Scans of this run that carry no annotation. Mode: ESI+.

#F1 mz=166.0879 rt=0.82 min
166.0869,999; 120.0798,780; 121.0852,69; 103.0521,48; 149.0582,36

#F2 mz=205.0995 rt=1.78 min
188.0712,999; 205.0984,522; 146.0603,153; 159.0947,90; 189.0769,80; 170.0585,60

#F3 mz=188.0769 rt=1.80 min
146.0604,999; 123.0787,485; 131.9730,417; 118.0637,407; 144.0727,407; 170.0573,310

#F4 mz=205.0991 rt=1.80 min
188.0693,999; 205.1011,349; 189.0718,223; 159.0978,145; 146.0601,127; 144.0841,82; 103.0524,64; 116.0572,60; 108.9985,49

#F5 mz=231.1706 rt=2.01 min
231.1735,999; 170.1236,180; 220.0289,35

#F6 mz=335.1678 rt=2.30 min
335.1689,999; 167.0700,126; 158.9626,62; 316.1257,47; 251.9480,41; 235.0871,34; 173.0832,32; 263.0728,28; 234.9332,18; 331.2217,17

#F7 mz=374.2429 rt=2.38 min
357.2136,999; 358.2163,334; 101.0574,134; 146.0866,110; 284.1155,99; 341.1128,92; 297.1079,86; 160.9893,82; 145.0856,77; 332.9176,73; 359.2135,66; 271.0121,62; 357.2755,55; 309.9167,46

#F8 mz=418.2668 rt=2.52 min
401.2418,999; 133.0873,317; 402.2420,280; 418.2639,236; 207.1260,156; 103.0351,112; 383.2326,103; 345.1764,96; 251.1460,94; 384.2386,92; 319.2266,83; 369.1403,78; 177.1158,74; 195.1176,71

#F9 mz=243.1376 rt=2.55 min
243.1343,999; 197.1261,263; 225.1084,108; 209.0761,99; 165.0626,86; 129.0642,74; 165.1080,42

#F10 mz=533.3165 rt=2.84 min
533.3215,999; 133.0867,218; 233.1394,148; 177.1142,140; 445.2669,110; 211.0780,106; 240.1407,106; 242.1045,102; 328.2057,102; 295.1815,99; 341.0657,97; 408.8596,89; 315.0916,87; 515.2964,74

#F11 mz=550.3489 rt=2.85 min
533.3182,999; 550.3427,979; 534.3168,363; 133.0849,194; 101.0580,157; 533.3703,139; 89.0601,136; 175.0998,126; 481.2642,126; 293.9677,90; 285.1621,82; 177.1152,81; 535.3217,78; 171.0985,72

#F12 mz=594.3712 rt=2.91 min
594.3724,999; 577.3380,410; 133.0829,328; 177.1159,182; 578.3533,155; 145.0855,108; 253.1038,102; 89.0592,99; 152.0786,99; 256.8842,88; 283.1695,83; 281.9508,82; 365.1454,80; 189.1138,71

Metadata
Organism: Homo sapiens
Acquired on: maXis
Preparation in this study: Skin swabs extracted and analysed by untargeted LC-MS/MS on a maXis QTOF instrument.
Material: skin swab
Clinical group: psoriasis
Project: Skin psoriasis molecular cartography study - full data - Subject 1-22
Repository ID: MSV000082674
